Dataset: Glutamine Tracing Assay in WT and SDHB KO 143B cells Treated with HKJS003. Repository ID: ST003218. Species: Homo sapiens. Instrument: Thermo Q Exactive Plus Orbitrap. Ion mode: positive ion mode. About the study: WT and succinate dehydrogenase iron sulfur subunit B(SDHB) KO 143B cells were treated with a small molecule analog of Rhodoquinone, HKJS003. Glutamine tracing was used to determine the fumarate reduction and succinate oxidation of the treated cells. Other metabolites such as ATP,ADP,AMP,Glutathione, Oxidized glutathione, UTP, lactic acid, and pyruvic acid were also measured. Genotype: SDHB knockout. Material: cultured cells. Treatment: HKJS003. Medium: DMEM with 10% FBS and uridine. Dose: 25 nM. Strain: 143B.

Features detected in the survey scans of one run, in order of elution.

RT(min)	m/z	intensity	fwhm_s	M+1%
2.94	208.133	3.2e4	108	-
2.94	135.103	2.5e4	13	-
2.94	236.073	2.4e4	16	-
2.97	263.082	6.9e4	22	-
2.97	234.185	2.4e4	20	-
2.99	512.416	3.7e4	108	-
2.99	213.149	3.3e4	28	-
3.02	206.139	1.8e5	18	-
3.02	302.085	1.2e5	18	-
3.02	118.083	3.4e4	15	-
3.02	980.278	3.4e4	66	-
3.02	214.099	3.2e4	23	-
3.02	170.129	2.3e4	7	-
3.02	982.278	2.1e4	9	-
3.04	161.071	1.2e5	15	-
3.04	428.276	9.3e4	150	-
3.04	171.186	7.1e4	34	-
3.04	178.130	3.5e4	38	-
3.04	123.081	3.1e4	22	-
3.04	142.098	2.5e4	39	-
3.04	176.071	2.2e4	12	-
3.07	284.331	1.3e5	38	26
3.07	132.056	7.2e4	190	-
3.07	137.059	4.7e4	35	-
3.07	509.185	3.6e4	15	-
3.07	358.234	2.6e4	13	-
3.07	106.087	2.5e4	31	-
3.07	117.139	2.1e4	16	-
3.09	301.088	3.5e5	18	8
3.09	299.094	2.7e5	19	-
3.09	178.115	6.2e4	20	-
3.09	283.122	6.0e4	38	-
3.09	152.107	2.8e4	38	-
3.09	205.086	2.4e4	9	-
3.11	181.108	4.4e5	16	8
3.11	218.081	1.2e5	26	-
3.11	244.264	7.1e4	51	-
3.11	139.053	3.3e4	19	-
3.11	222.112	3.2e4	29	-
3.11	476.307	3.0e4	53	-
3.11	502.374	2.7e4	22	-
3.11	255.195	2.6e4	28	-
3.11	680.481	2.2e4	9	-
3.14	91.055	2.2e5	53	-
3.14	304.300	2.0e5	23	23
3.14	260.186	3.7e4	34	-
3.14	232.170	3.4e4	42	-
3.14	150.092	3.2e4	31	-
3.16	159.100	2.9e4	19	-
3.16	209.165	2.6e4	16	-
3.16	181.122	2.4e4	6	-
3.19	523.601	3.9e4	95	-
3.19	340.394	3.3e4	77	-
3.19	981.279	3.1e4	38	-
3.19	265.129	2.3e4	10	-
3.21	279.091	4.4e5	19	11
3.21	144.066	1.0e5	35	-
3.21	560.471	7.4e4	133	45
3.21	369.429	4.1e4	133	-
3.21	406.263	3.2e4	51	-
3.21	202.108	2.9e4	20	-
3.24	105.111	3.6e4	28	-
3.24	120.066	3.0e4	48	-
3.24	185.129	2.4e4	7	-
3.26	146.060	2.2e5	13	-
3.26	131.156	3.9e4	133	-
3.26	144.102	2.7e4	44	-
3.26	163.123	2.5e4	38	-
3.28	120.048	9.3e4	18	-
3.28	192.069	7.9e4	29	-
3.28	133.064	3.7e4	77	-
3.28	134.081	3.3e4	26	-
3.28	222.149	2.9e4	44	-
3.28	178.036	2.9e4	51	-
3.28	188.129	2.6e4	23	-
3.28	280.163	2.4e4	12	-
3.28	153.091	2.3e4	9	-
3.31	124.053	7.5e4	12	-
3.31	118.091	5.3e4	57	-
3.31	145.134	5.1e4	73	-
3.31	214.099	4.2e4	26	-
3.31	119.061	4.2e4	12	-
3.31	590.427	4.0e4	136	-
3.31	152.017	3.3e4	34	-
3.33	355.063	1.2e5	15	25
3.33	179.120	6.0e4	64	-
3.33	150.059	4.7e4	35	-
3.33	399.027	4.1e4	13	-
3.33	164.082	4.0e4	10	-
3.33	215.158	3.9e4	125	-
3.33	180.067	2.7e4	13	-
3.33	122.081	2.7e4	12	-
3.33	392.288	2.4e4	13	-
3.33	201.160	2.4e4	29	-
3.33	282.279	2.2e4	16	-
3.36	237.135	9.1e4	19	-
3.36	235.119	9.0e4	15	-
3.36	119.049	7.8e4	54	-
3.36	277.118	3.0e4	15	-
3.38	91.055	2.5e5	7	12
3.38	97.040	1.6e5	12	-
3.38	141.139	4.8e4	137	-
3.38	234.185	2.7e4	12	-
3.38	272.258	2.1e4	25	-
3.41	148.043	3.2e5	13	-
3.41	81.045	2.5e5	152	-
3.41	168.090	1.8e5	13	-
3.41	139.098	1.2e5	16	-
3.41	180.130	9.2e4	55	-
3.41	337.144	6.0e4	164	-
3.41	178.133	4.1e4	34	-
3.41	223.169	3.2e4	18	-
3.41	178.139	3.1e4	12	-
3.41	203.139	3.0e4	28	-
3.41	227.164	2.9e4	42	-
3.41	198.113	2.8e4	35	-
3.41	75.094	2.7e4	34	-
3.41	214.253	2.6e4	22	-
3.43	210.197	4.1e4	140	-
3.43	351.330	3.7e4	99	-
3.43	282.120	3.5e4	7	-
3.43	126.128	3.4e4	19	-
3.43	168.102	3.2e4	25	-
3.43	479.111	3.1e4	22	-
3.43	284.295	2.7e4	10	-
3.43	982.277	2.1e4	10	-
3.43	147.055	1.9e4	9	-
3.45	170.093	1.6e5	19	-
3.45	87.056	2.6e4	44	-
3.48	170.118	4.5e4	101	-
3.48	122.085	3.1e4	47	-
3.48	153.066	2.8e4	18	-
3.48	680.481	2.7e4	26	-
3.48	326.378	2.5e4	22	-
3.48	140.068	2.5e4	7	-
3.48	121.101	1.8e4	22	-
3.50	176.038	1.3e5	19	-
3.50	178.131	9.3e4	48	-
3.50	202.108	2.8e4	10	-
3.50	96.064	2.8e4	20	-
3.50	141.066	2.7e4	50	-
3.50	158.165	2.5e4	12	-
3.50	125.038	2.4e4	9	-
3.53	358.234	2.9e4	28	-
3.53	159.100	2.8e4	36	-
3.53	634.452	2.7e4	18	-
3.53	180.138	2.3e4	10	-
3.53	232.191	1.9e4	12	-
3.55	91.055	3.0e5	19	-
3.55	478.108	1.3e5	31	-
3.55	188.092	3.9e4	18	-
3.55	169.097	3.2e4	34	-
3.55	494.082	3.0e4	9	-
3.55	245.150	2.5e4	13	-
3.58	154.990	6.5e4	10	-
3.58	132.081	4.5e4	91	-
3.58	193.109	3.6e4	16	-
3.58	206.154	3.2e4	13	-
3.58	228.269	3.1e4	15	-
3.58	532.412	2.9e4	19	-
3.58	269.248	2.1e4	9	-
3.58	200.201	2.1e4	13	-
3.58	212.085	1.9e4	13	-
3.58	815.699	1.9e4	7	-
3.60	196.133	8.5e4	38	-
3.60	483.409	3.5e4	128	-
3.60	186.222	2.5e4	35	-
3.60	163.076	2.5e4	25	-
3.63	130.154	5.6e4	25	-
3.63	118.082	5.1e4	57	-
3.63	128.082	4.1e4	127	-
3.63	188.111	3.4e4	85	-
3.63	78.956	3.1e4	69	-
3.63	88.073	2.6e4	18	-
3.63	133.080	2.6e4	53	-
3.63	500.090	2.5e4	18	-
3.63	178.098	2.5e4	12	-
3.63	150.128	2.5e4	13	-
3.65	178.115	8.9e4	31	-
3.65	84.045	3.9e4	70	-
3.65	508.343	3.1e4	32	-
3.65	722.506	2.1e4	10	-
3.67	177.139	3.7e4	38	-
3.67	175.090	2.6e4	28	-
3.70	86.097	4.3e5	20	-
3.70	252.109	8.2e4	22	-
3.70	178.116	7.9e4	20	-
3.70	178.036	3.1e4	54	-
3.70	473.305	3.0e4	77	-
3.70	172.146	2.6e4	13	-
3.70	107.071	2.5e4	12	-
3.72	139.050	4.5e5	20	8
3.72	122.043	3.7e4	15	-
3.72	93.045	3.6e4	13	-
3.72	502.374	3.4e4	32	-
3.72	84.064	3.1e4	51	-
3.75	120.056	5.9e4	18	-
3.75	200.128	2.2e4	19	-
3.75	981.278	2.1e4	25	-
3.77	134.060	4.1e5	6	-
